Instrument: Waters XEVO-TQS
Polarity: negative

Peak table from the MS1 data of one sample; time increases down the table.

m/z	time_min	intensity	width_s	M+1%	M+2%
273.671	5.30	1.4e6	22	-	-
273.543	5.30	1.3e6	29	-	-
233.842	5.30	1.2e6	49	-	-
255.678	5.30	9.3e5	22	-	-
195.099	5.34	2.7e6	20	-	-
195.164	5.34	2.4e6	24	-	-
262.529	5.34	2.2e6	29	-	-
283.340	5.34	2.2e6	33	-	-
133.237	5.34	2.1e6	18	-	-
154.371	5.34	2.0e6	33	-	-
311.002	5.34	1.9e6	20	-	-
311.322	5.34	1.8e6	31	-	-
194.651	5.34	1.7e6	47	-	-
311.450	5.34	1.7e6	43	-	-
183.252	5.34	1.6e6	29	-	-
182.996	5.34	1.5e6	16	-	-
287.054	5.34	1.5e6	22	-	-
156.612	5.34	1.4e6	39	-	-
112.744	5.34	1.3e6	16	-	-
274.247	5.34	1.2e6	14	-	-
310.426	5.34	1.2e6	24	-	-
316.893	5.34	1.1e6	41	-	-
255.614	5.34	9.9e5	35	-	-
168.331	5.37	4.6e6	14	-	-
293.073	5.37	3.5e6	18	-	-
255.037	5.37	2.5e6	20	-	-
182.932	5.37	2.4e6	41	-	-
174.607	5.37	2.2e6	31	-	-
112.872	5.37	2.1e6	24	-	-
155.524	5.37	2.0e6	18	-	-
76.816	5.37	1.7e6	16	-	-
235.186	5.37	1.6e6	31	-	-
234.482	5.37	1.3e6	29	-	-
182.612	5.37	1.2e6	20	-	-
219.754	5.37	1.2e6	20	-	-
217.128	5.37	1.1e6	16	-	-
58.434	5.40	4.8e6	14	-	-
61.829	5.40	3.1e6	16	-	-
155.395	5.40	3.1e6	16	-	-
292.817	5.40	3.0e6	35	-	-
162.696	5.40	2.5e6	16	-	-
175.312	5.40	2.4e6	18	-	-
162.504	5.40	2.2e6	33	-	-
62.021	5.40	1.8e6	37	-	-
209.252	5.40	1.7e6	12	-	-
61.637	5.40	1.7e6	14	-	-
112.936	5.40	1.7e6	18	-	-
61.957	5.40	1.6e6	20	-	-
61.893	5.40	1.5e6	31	-	-
119.404	5.40	1.5e6	41	-	-
196.893	5.40	1.5e6	16	-	-
173.775	5.40	1.3e6	31	-	-
113.320	5.40	1.3e6	16	-	-
170.445	5.40	9.0e5	14	-	-
233.265	5.44	3.9e6	14	-	-
58.370	5.44	3.5e6	12	-	-
311.066	5.44	2.1e6	12	-	-
95.132	5.44	1.8e6	18	-	-
216.808	5.44	1.6e6	33	-	-
157.060	5.44	1.5e6	14	-	-
283.532	5.44	1.4e6	29	-	-
132.917	5.44	1.3e6	39	-	-
188.824	5.44	1.2e6	18	-	-
304.855	5.44	1.2e6	10	-	-
361.843	5.44	1.2e6	22	-	-
362.035	5.44	1.1e6	24	-	-
208.739	5.44	9.5e5	14	-	-
143.292	5.44	8.6e5	8	-	-
118.956	5.47	3.4e6	47	-	-
233.393	5.47	3.2e6	12	-	-
157.253	5.47	2.9e6	12	-	-
263.426	5.47	2.7e6	12	-	-
174.543	5.47	2.4e6	59	-	-
117.227	5.47	2.3e6	10	-	-
95.260	5.47	2.2e6	14	-	-
155.459	5.47	2.2e6	10	-	-
194.907	5.47	2.2e6	29	-	-
157.189	5.47	1.8e6	14	-	-
255.485	5.47	1.8e6	35	-	-
234.738	5.47	1.7e6	29	-	-
113.128	5.47	1.7e6	35	-	-
157.317	5.47	1.7e6	57	-	-
194.587	5.47	1.7e6	55	-	-
183.188	5.47	1.7e6	33	-	-
234.674	5.47	1.6e6	39	-	-
273.799	5.47	1.5e6	29	-	-
235.314	5.47	1.2e6	12	-	-
274.311	5.51	2.4e6	18	-	-
113.000	5.51	1.9e6	20	-	-
335.334	5.51	1.9e6	53	-	-
113.064	5.51	1.7e6	12	-	-
203.232	5.51	1.5e6	55	-	-
245.432	5.51	1.5e6	18	-	-
254.781	5.51	1.3e6	37	-	-
292.433	5.51	1.3e6	49	-	-
292.369	5.51	1.0e6	31	-	-
189.016	5.51	9.8e5	10	-	-
217.000	5.54	2.7e6	24	-	-
245.304	5.54	2.6e6	133	-	-
209.124	5.54	1.2e6	41	-	-
262.465	5.57	1.3e6	29	-	-
220.266	5.57	1.1e6	29	-	-
95.068	5.61	2.5e6	16	-	-
254.717	5.61	1.7e6	22	-	-
244.664	5.61	1.6e6	16	-	-
283.084	5.61	1.6e6	47	-	-
182.804	5.61	1.6e6	65	-	-
244.600	5.61	1.2e6	10	-	-
232.497	5.64	3.0e6	18	-	-
220.202	5.64	1.2e6	18	-	-
245.368	5.68	2.2e6	22	-	-
255.549	5.68	1.8e6	31	-	-
182.676	5.68	1.0e6	20	-	-
173.455	5.71	4.1e6	18	-	-
334.950	5.71	3.4e6	8	-	-
245.176	5.71	2.5e6	18	-	-
244.984	5.71	2.2e6	37	-	-
245.048	5.71	2.1e6	41	-	-
255.421	5.71	2.0e6	24	-	-
255.293	5.71	1.9e6	24	-	-
217.384	5.71	1.6e6	80	-	-
311.130	5.71	1.6e6	41	-	-
174.351	5.71	1.6e6	55	-	-
234.802	5.71	1.5e6	39	-	-
334.758	5.71	1.5e6	57	-	-
182.612	5.71	1.3e6	24	-	-
112.808	5.71	1.2e6	10	-	-
135.031	5.71	8.9e5	18	-	-
213.414	5.74	4.9e6	16	-	-
119.148	5.74	4.5e6	8	-	-
119.212	5.74	4.0e6	12	-	-
119.340	5.74	3.7e6	10	-	-
169.612	5.74	3.4e6	16	-	-
175.184	5.74	3.4e6	16	-	-
334.822	5.74	3.2e6	8	-	-
219.562	5.74	3.1e6	18	-	-
169.676	5.74	2.8e6	12	-	-
233.457	5.74	2.5e6	14	-	-
119.404	5.74	2.4e6	10	-	-
58.306	5.74	2.3e6	12	-	-
310.682	5.74	2.0e6	18	-	-
219.754	5.74	2.0e6	14	-	-
310.554	5.74	1.9e6	20	-	-
213.606	5.74	1.7e6	10	-	-
311.258	5.74	1.6e6	14	-	-
283.276	5.74	1.5e6	10	-	-
495.148	5.74	1.3e6	14	-	-
513.075	5.74	1.0e6	14	-	-
311.322	5.74	9.9e5	8	-	-
58.370	5.78	4.7e6	14	-	-
170.189	5.78	2.6e6	18	-	-
95.004	5.78	2.6e6	31	-	-
174.095	5.78	2.5e6	16	-	-
334.886	5.78	2.0e6	14	-	-
170.445	5.78	1.9e6	18	-	-
157.125	5.78	1.9e6	24	-	-
216.872	5.78	1.9e6	53	-	-
156.612	5.78	1.8e6	31	-	-
512.883	5.78	1.7e6	35	-	-
113.000	5.78	1.6e6	27	-	-
155.588	5.78	9.5e5	12	-	-
335.398	5.81	2.9e6	22	-	-
174.159	5.81	2.3e6	16	-	-
112.744	5.81	2.2e6	16	-	-
218.601	5.81	2.1e6	31	-	-
155.716	5.81	2.0e6	12	-	-
183.124	5.81	1.9e6	108	-	-
512.755	5.81	1.9e6	14	-	-
335.462	5.81	1.4e6	12	-	-
234.930	5.81	1.2e6	20	-	-
316.957	5.81	1.1e6	31	-	-
273.991	5.81	1.0e6	27	-	-
163.272	5.85	4.8e6	8	-	-
293.265	5.85	2.4e6	39	-	-
116.651	5.85	2.4e6	31	-	-
244.728	5.85	2.2e6	29	-	-
117.099	5.85	1.8e6	27	-	-
62.149	5.85	1.7e6	22	-	-
286.798	5.85	1.6e6	41	-	-
233.714	5.85	1.3e6	31	-	-
362.355	5.85	1.3e6	20	-	-
245.560	5.85	1.0e6	12	-	-
293.521	5.85	9.8e5	16	-	-
272.903	5.85	9.7e5	20	-	-
174.927	5.88	3.1e6	27	-	-
116.779	5.88	3.0e6	6	-	-
169.868	5.88	2.8e6	18	-	-
310.874	5.88	2.6e6	24	-	-
94.684	5.88	2.4e6	33	-	-
163.400	5.88	2.4e6	39	-	-
195.420	5.88	2.2e6	14	-	-
182.996	5.88	2.1e6	14	-	-
174.479	5.88	1.9e6	39	-	-
116.587	5.88	1.9e6	14	-	-
311.194	5.88	1.9e6	20	-	-
156.740	5.88	1.5e6	24	-	-
293.393	5.88	1.4e6	10	-	-
194.459	5.88	1.4e6	24	-	-
283.340	5.88	1.2e6	29	-	-
216.552	5.88	1.2e6	16	-	-
